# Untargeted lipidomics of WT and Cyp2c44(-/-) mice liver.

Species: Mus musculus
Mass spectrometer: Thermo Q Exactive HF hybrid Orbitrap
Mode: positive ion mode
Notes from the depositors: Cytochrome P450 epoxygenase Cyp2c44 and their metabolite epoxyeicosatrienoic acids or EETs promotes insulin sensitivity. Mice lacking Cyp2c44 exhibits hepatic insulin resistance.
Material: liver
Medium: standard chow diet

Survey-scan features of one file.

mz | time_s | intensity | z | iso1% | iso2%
474.3786 | 427 | 2.3e6 | - | - | -
555.4413 | 427 | 2.2e6 | - | - | -
605.4396 | 427 | 2.2e6 | - | - | -
640.5156 | 427 | 2.1e6 | 1 | 47 | -
385.3314 | 427 | 2.0e6 | - | - | -
584.5247 | 427 | 1.9e6 | 1 | 47 | -
612.5208 | 427 | 1.9e6 | 1 | 49 | -
279.1591 | 427 | 1.7e6 | - | - | -
670.5628 | 427 | 1.6e6 | - | - | -
656.5105 | 427 | 1.5e6 | - | - | -
384.3468 | 427 | 1.5e6 | - | - | -
455.3731 | 427 | 1.4e6 | - | - | -
990.6449 | 427 | 1.4e6 | - | - | -
642.4605 | 427 | 1.2e6 | - | - | -
642.4940 | 427 | 1.2e6 | - | - | -
656.5465 | 427 | 1.2e6 | - | - | -
540.4984 | 428 | 1.2e7 | 1 | 37 | -
283.2059 | 428 | 9.5e6 | 1 | 22 | -
435.3081 | 428 | 4.5e6 | 1 | 24 | -
596.5253 | 428 | 3.8e6 | 1 | 42 | -
758.5345 | 428 | 3.6e6 | 1 | 45 | -
392.2279 | 428 | 2.9e6 | - | - | -
523.4721 | 428 | 2.4e6 | 1 | 43 | -
348.2018 | 428 | 2.3e6 | - | - | -
461.3964 | 428 | 2.0e6 | - | - | -
680.5115 | 428 | 1.9e6 | - | - | -
582.5096 | 428 | 1.9e6 | - | - | -
640.5512 | 428 | 1.8e6 | - | - | -
496.4355 | 428 | 1.6e6 | - | - | -
462.3796 | 428 | 1.6e6 | - | - | -
408.2226 | 428 | 1.5e6 | - | - | -
654.5664 | 428 | 1.5e6 | - | - | -
418.2432 | 428 | 1.3e6 | - | - | -
448.2541 | 428 | 1.3e6 | - | - | -
568.4948 | 428 | 1.2e6 | - | - | -
636.5570 | 428 | 1.2e6 | - | - | -
670.4908 | 428 | 1.1e6 | - | - | -
374.3056 | 429 | 1.0e7 | 1 | 27 | -
539.4464 | 429 | 4.9e6 | - | - | -
334.1862 | 429 | 3.3e6 | - | - | -
290.1599 | 429 | 2.3e6 | - | - | -
336.2019 | 429 | 2.3e6 | - | - | -
450.3575 | 429 | 2.2e6 | - | - | -
341.1576 | 429 | 2.1e6 | - | - | -
376.2330 | 429 | 2.0e6 | - | - | -
439.3423 | 429 | 1.9e6 | - | - | -
295.1156 | 429 | 1.7e6 | - | - | -
584.4526 | 429 | 1.6e6 | - | - | -
668.5112 | 429 | 1.6e6 | - | - | -
339.1418 | 429 | 1.6e6 | - | - | -
420.2595 | 429 | 1.6e6 | - | - | -
380.2281 | 429 | 1.5e6 | - | - | -
436.2542 | 429 | 1.5e6 | - | - | -
450.2702 | 429 | 1.4e6 | - | - | -
329.1577 | 429 | 1.3e6 | - | - | -
333.2062 | 429 | 1.3e6 | - | - | -
374.2173 | 429 | 1.3e6 | - | - | -
369.1525 | 429 | 1.3e6 | - | - | -
355.1733 | 429 | 1.2e6 | - | - | -
332.2068 | 429 | 1.2e6 | - | - | -
390.2124 | 429 | 1.2e6 | - | - | -
453.3188 | 429 | 1.2e6 | - | - | -
297.1312 | 429 | 1.2e6 | - | - | -
496.4715 | 429 | 1.1e6 | - | - | -
434.2381 | 429 | 1.1e6 | - | - | -
838.5993 | 429 | 1.1e6 | - | - | -
474.3428 | 430 | 3.5e6 | - | - | -
398.3419 | 430 | 3.1e6 | - | - | -
626.4644 | 430 | 3.0e6 | - | - | -
621.4320 | 430 | 1.3e6 | - | - | -
653.4406 | 431 | 4.9e6 | - | - | -
565.3655 | 431 | 4.7e6 | - | - | -
784.5448 | 431 | 4.3e6 | - | - | -
643.4191 | 431 | 2.0e6 | - | - | -
691.4420 | 431 | 1.7e6 | - | - | -
686.4858 | 431 | 1.4e6 | 1 | 65 | -
413.1785 | 431 | 1.4e6 | - | - | -
411.1991 | 431 | 1.3e6 | - | - | -
591.3811 | 432 | 4.3e6 | - | - | -
569.3992 | 432 | 3.0e6 | - | - | -
371.3158 | 432 | 2.7e6 | - | - | -
543.3829 | 432 | 2.4e6 | - | - | -
479.3342 | 432 | 2.3e6 | - | - | -
353.1575 | 432 | 2.0e6 | - | - | -
397.1836 | 432 | 2.0e6 | - | - | -
575.4653 | 432 | 2.0e6 | 1 | 39 | -
627.4251 | 432 | 1.9e6 | - | - | -
531.4383 | 432 | 1.6e6 | - | - | -
613.4458 | 432 | 1.6e6 | - | - | -
385.1836 | 432 | 1.3e6 | - | - | -
437.3246 | 432 | 1.3e6 | - | - | -
399.1994 | 432 | 1.3e6 | - | - | -
455.2254 | 432 | 1.3e6 | - | - | -
561.4505 | 432 | 1.2e6 | - | - | -
441.2094 | 432 | 1.1e6 | - | - | -
359.3158 | 432 | 1.0e7 | 1 | 26 | -
397.2715 | 432 | 8.0e6 | - | - | -
368.4253 | 432 | 7.9e6 | 1 | 28 | -
942.6446 | 432 | 3.8e6 | 1 | 53 | -
508.4128 | 432 | 2.9e6 | - | - | -
570.5101 | 432 | 2.5e6 | 1 | 36 | -
388.3421 | 432 | 1.9e6 | - | - | -
372.2934 | 432 | 1.9e6 | - | - | -
702.2155 | 432 | 1.6e6 | - | - | -
367.3361 | 432 | 1.4e6 | - | - | -
755.5619 | 433 | 5.2e6 | 1 | 69 | 32
545.4540 | 433 | 4.3e6 | 1 | 36 | -
682.5269 | 433 | 2.4e6 | 1 | 44 | -
746.5248 | 433 | 1.4e6 | - | - | -
401.3414 | 434 | 3.7e6 | - | - | -
696.4253 | 434 | 2.3e6 | - | - | -
501.3551 | 434 | 2.0e6 | - | - | -
478.1778 | 434 | 1.7e6 | - | - | -
627.4656 | 434 | 1.5e6 | - | - | -
858.5307 | 435 | 9.9e6 | 1 | 52 | -
420.3085 | 435 | 5.6e6 | 1 | 24 | -
415.3543 | 435 | 5.2e6 | 1 | 26 | -
479.3730 | 435 | 4.8e6 | 1 | 32 | -
734.4410 | 435 | 2.1e6 | - | - | -
398.3262 | 435 | 1.6e6 | - | - | -
431.3133 | 436 | 5.4e6 | 1 | 29 | -
363.3024 | 436 | 5.1e6 | 1 | 23 | -
564.4632 | 436 | 3.9e6 | - | - | -
547.4352 | 436 | 3.0e6 | - | - | -
610.5417 | 436 | 2.7e6 | 1 | 42 | -
380.3289 | 436 | 2.2e6 | 1 | 30 | -
427.2819 | 436 | 2.0e6 | - | - | -
410.4104 | 436 | 1.7e6 | - | - | -
592.4943 | 436 | 1.5e6 | - | - | -
517.4596 | 436 | 1.1e6 | - | - | -
671.4899 | 436 | 1.1e6 | - | - | -
477.4665 | 437 | 3.0e6 | 1 | 34 | -
495.4772 | 437 | 2.6e6 | - | - | -
217.0182 | 437 | 2.2e6 | - | - | -
536.4075 | 437 | 2.1e6 | - | - | -
622.4442 | 437 | 1.7e6 | - | - | -
432.3837 | 437 | 1.2e6 | - | - | -
860.5404 | 438 | 3.4e6 | - | - | -
538.1445 | 438 | 3.4e6 | 1 | 51 | 31
844.5476 | 438 | 3.3e6 | 1 | 49 | -
440.4460 | 438 | 2.9e6 | - | - | -
526.4100 | 438 | 2.5e6 | - | - | -
396.3107 | 438 | 1.9e6 | - | - | -
942.5462 | 439 | 6.6e6 | 1 | 45 | -
925.5221 | 439 | 4.5e6 | 1 | 46 | -
842.5308 | 439 | 1.1e6 | - | - | -
900.5953 | 440 | 8.2e6 | 1 | 53 | 15
864.5765 | 440 | 3.9e6 | 1 | 50 | -
834.5299 | 440 | 3.3e6 | 1 | 58 | -
522.4874 | 440 | 2.0e6 | - | - | -
626.5725 | 440 | 1.8e6 | 1 | 39 | -
654.5312 | 440 | 1.4e6 | 1 | 41 | -
916.5690 | 440 | 1.1e6 | - | - | -
510.4871 | 440 | 6.2e6 | 1 | 35 | -
605.4780 | 440 | 3.6e6 | - | - | -
444.3681 | 440 | 1.6e6 | - | - | -
812.5432 | 441 | 8.8e6 | 1 | 47 | -
926.6111 | 441 | 8.2e6 | 1 | 54 | -
866.5911 | 441 | 5.8e6 | 1 | 50 | 21
564.4397 | 441 | 4.9e6 | 1 | 36 | -
892.6056 | 441 | 2.9e6 | 1 | 54 | -
584.4521 | 441 | 1.9e6 | 1 | 41 | -
828.5141 | 441 | 1.2e6 | - | - | -
816.5763 | 442 | 9.9e6 | 1 | 49 | -
506.3388 | 442 | 8.2e6 | 1 | 31 | -
782.5346 | 442 | 6.3e6 | - | - | -
463.3777 | 442 | 6.0e6 | 1 | 31 | -
489.3122 | 442 | 5.0e6 | 1 | 33 | -
560.4051 | 442 | 4.5e6 | - | - | -
566.4186 | 442 | 4.1e6 | 1 | 32 | -
645.4346 | 442 | 3.9e6 | 1 | 43 | -
898.5818 | 442 | 3.9e6 | 1 | 45 | -
788.5466 | 442 | 2.5e6 | 1 | 48 | -
666.5315 | 442 | 2.4e6 | 1 | 42 | -
688.4642 | 442 | 2.4e6 | 1 | 41 | -
572.4526 | 442 | 2.2e6 | - | - | -
661.4326 | 442 | 1.7e6 | 1 | 41 | -
426.4301 | 442 | 1.3e6 | - | - | -
593.3959 | 443 | 9.9e6 | 1 | 37 | -
848.5815 | 443 | 6.6e6 | 1 | 49 | -
834.5865 | 443 | 5.5e6 | 1 | 48 | 24
796.5131 | 443 | 5.2e6 | 1 | 50 | -
589.4461 | 443 | 3.2e6 | 1 | 50 | -
756.5569 | 443 | 2.4e6 | 1 | 40 | 19
666.4950 | 443 | 2.1e6 | 1 | 39 | -
583.3549 | 443 | 1.9e6 | - | - | -
780.5566 | 443 | 1.8e6 | 1 | 39 | -
664.5157 | 443 | 1.6e6 | 1 | 45 | -
804.5573 | 443 | 1.5e6 | 1 | 52 | -
458.4198 | 443 | 1.4e6 | - | - | -
702.4806 | 443 | 1.3e6 | 1 | 45 | -
412.3416 | 443 | 1.2e6 | - | - | -
557.4565 | 443 | 1.1e7 | 1 | 37 | -
415.3349 | 443 | 5.0e6 | - | - | -
441.3502 | 443 | 3.5e6 | 1 | 43 | -
889.4998 | 443 | 3.0e6 | 1 | 54 | -
677.4261 | 443 | 2.8e6 | 1 | 37 | -
682.4898 | 443 | 2.6e6 | 1 | 46 | 19
221.1320 | 443 | 1.5e6 | - | - | -
478.4016 | 443 | 1.4e6 | - | - | -
